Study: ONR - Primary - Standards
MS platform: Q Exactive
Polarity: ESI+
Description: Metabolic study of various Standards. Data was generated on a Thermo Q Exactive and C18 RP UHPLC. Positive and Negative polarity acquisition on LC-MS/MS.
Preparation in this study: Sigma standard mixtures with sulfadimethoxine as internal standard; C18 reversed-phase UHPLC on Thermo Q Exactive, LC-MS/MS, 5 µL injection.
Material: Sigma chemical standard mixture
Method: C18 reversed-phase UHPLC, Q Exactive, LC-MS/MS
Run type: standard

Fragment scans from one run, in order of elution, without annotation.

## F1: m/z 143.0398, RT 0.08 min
120.0238;100  84.9599;47  97.0078;23  102.0131;8  102.9704;8  78.9973;6

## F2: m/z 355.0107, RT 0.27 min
199.9909;100  177.0248;59  200.9753;22  355.0099;21  239.9846;19  158.9646;11  62.9824;9  178.0096;8  159.9989;5  200.9926;4  337.9849;3  240.9665;3

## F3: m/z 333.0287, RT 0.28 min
199.9909;100  200.9750;19  177.0252;13  158.9639;9  62.9822;6  200.9931;4

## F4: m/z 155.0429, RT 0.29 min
113.9639;100  72.9375;65  131.9744;36  90.9479;19  155.0430;14  112.0371;7  138.0165;3

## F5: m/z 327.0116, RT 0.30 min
211.0005;100  211.9844;44  193.9736;16  327.0113;16  229.9953;14  212.9688;14  229.0109;13  170.9575;6  152.9473;6  150.9681;5  266.9899;5  189.0194;5  167.9946;5  81.9481;4  130.0200;3

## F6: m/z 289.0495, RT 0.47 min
193.0288;100  289.0496;53  175.0185;18  245.0603;15  203.0498;9  165.0345;7  227.0495;6  271.0414;5  132.9050;4  211.0402;4  223.2108;4  129.0294;4  246.2298;4  187.9297;4  140.1088;3

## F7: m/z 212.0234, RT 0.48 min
189.0073;100  170.9967;39  207.0179;32  56.9653;13  127.0066;5  168.9978;5

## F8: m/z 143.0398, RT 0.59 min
120.0237;100  84.9599;32  97.0077;23  102.0131;9  78.9973;6  102.9704;5  60.9869;3

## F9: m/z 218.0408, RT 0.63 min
195.0244;100  218.0408;66  97.0285;48  122.0191;34  194.9444;31  200.0301;8  213.0346;6  194.0320;3  198.2124;3  89.0375;3

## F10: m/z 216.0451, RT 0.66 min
193.0289;100  151.9377;14  175.0186;12  216.0450;6  97.0287;5

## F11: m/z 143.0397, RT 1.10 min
120.0237;100  84.9599;41  97.0077;23  102.0130;7  102.9703;6  78.9972;6

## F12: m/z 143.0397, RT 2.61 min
120.0237;100  97.0077;24  84.9598;17  102.0131;9  78.9972;6  79.0181;5  60.9581;3  60.9869;3

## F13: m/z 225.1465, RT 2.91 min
225.1467;100  162.0075;40  101.9495;29  119.9604;17  84.9598;12  143.0749;9  185.8073;9  99.0436;7

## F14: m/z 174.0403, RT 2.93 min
169.0347;100  150.0142;63  122.0193;42  132.0812;25  168.9846;14  132.0039;12  151.9372;7  99.0035;7  172.1304;6

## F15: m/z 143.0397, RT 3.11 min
120.0237;100  97.0076;23  84.9599;15  79.0181;12  102.0131;7  78.9972;6  60.9581;5  88.0232;5

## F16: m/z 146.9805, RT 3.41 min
123.9646;100  124.0150;84  122.0194;26  64.9277;21  97.0076;14  123.0225;13  105.9540;6  142.0257;5  130.0289;4  102.9895;4  64.9552;4  119.0854;4  146.9803;4  105.9630;4

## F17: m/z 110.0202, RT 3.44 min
87.0042;100  67.0547;9  96.0095;7  69.0453;4  81.0702;4  77.9992;4  79.0544;3

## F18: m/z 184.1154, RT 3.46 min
84.9599;100  60.9581;51  95.0160;35  161.0990;26  81.0700;24  102.9704;17  143.9968;15  101.9844;14  79.0211;13  118.9682;9  119.9947;7  162.0077;7  93.0368;6  61.0109;6  101.9500;6  77.0054;4  83.9758;3  113.9641;3  184.1137;3

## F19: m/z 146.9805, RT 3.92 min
123.9645;100  124.0151;63  122.0197;17  64.9276;17  123.0229;12  105.9544;9  97.0078;5  64.9553;5

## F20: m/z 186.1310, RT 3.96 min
84.9598;100  163.1149;97  88.0215;95  79.0211;77  61.0110;44  75.0265;28  93.0368;24  179.0078;21  127.0852;21  95.0160;18  96.8573;16

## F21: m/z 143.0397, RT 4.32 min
120.0237;100  97.0077;24  79.0181;23  84.9598;12  60.9582;9  88.0233;8  102.0131;8  78.9973;6  70.0130;5  143.0397;3  60.9869;3

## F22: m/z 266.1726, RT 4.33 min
266.1722;100  115.5907;6  96.6135;6  112.6689;5  196.9458;5  139.6757;5  153.2846;5  101.6591;5  55.2053;5  64.5888;5

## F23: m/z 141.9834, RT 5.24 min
120.0237;100  79.0181;99  118.9675;55  88.0232;39  97.0077;23  70.0129;18  60.9582;16  59.9306;9  72.9374;8  102.0131;8  56.9653;8  113.9637;7  75.1000;6  78.9973;6  141.9836;5

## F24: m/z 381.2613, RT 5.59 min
381.2616;100  171.0630;17  173.0788;6  253.0923;5  175.8305;5  75.8910;4

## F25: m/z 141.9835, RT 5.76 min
79.0182;100  88.0233;41  120.0237;27  118.9675;26  70.0129;17  56.9653;8  60.9582;7  97.0077;6  59.9307;5  72.9375;4

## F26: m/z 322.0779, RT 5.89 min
299.0617;100  300.0631;14  283.0304;14  281.0513;11

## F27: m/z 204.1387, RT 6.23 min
113.9637;100  204.1389;50  131.9743;42  139.9822;9  121.9576;8  154.9904;8  72.9375;7  97.9910;3

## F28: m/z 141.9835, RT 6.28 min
79.0181;100  118.9676;54  120.0236;45  88.0233;42  60.9582;20  70.0130;19  56.9653;10  59.9307;10  97.0078;9  72.9374;8  75.1001;6  100.9569;6  58.9612;6  113.9639;4  60.0449;3

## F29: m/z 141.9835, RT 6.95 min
79.0181;100  88.0233;42  118.9675;42  70.0130;19  120.0235;10  56.9654;9  59.9308;8  60.9582;7  72.9374;5  60.0448;4

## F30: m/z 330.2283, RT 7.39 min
171.0142;100  239.1132;33  153.0031;15  155.0190;14  307.2115;6  266.8732;4  223.1186;3  260.7821;3
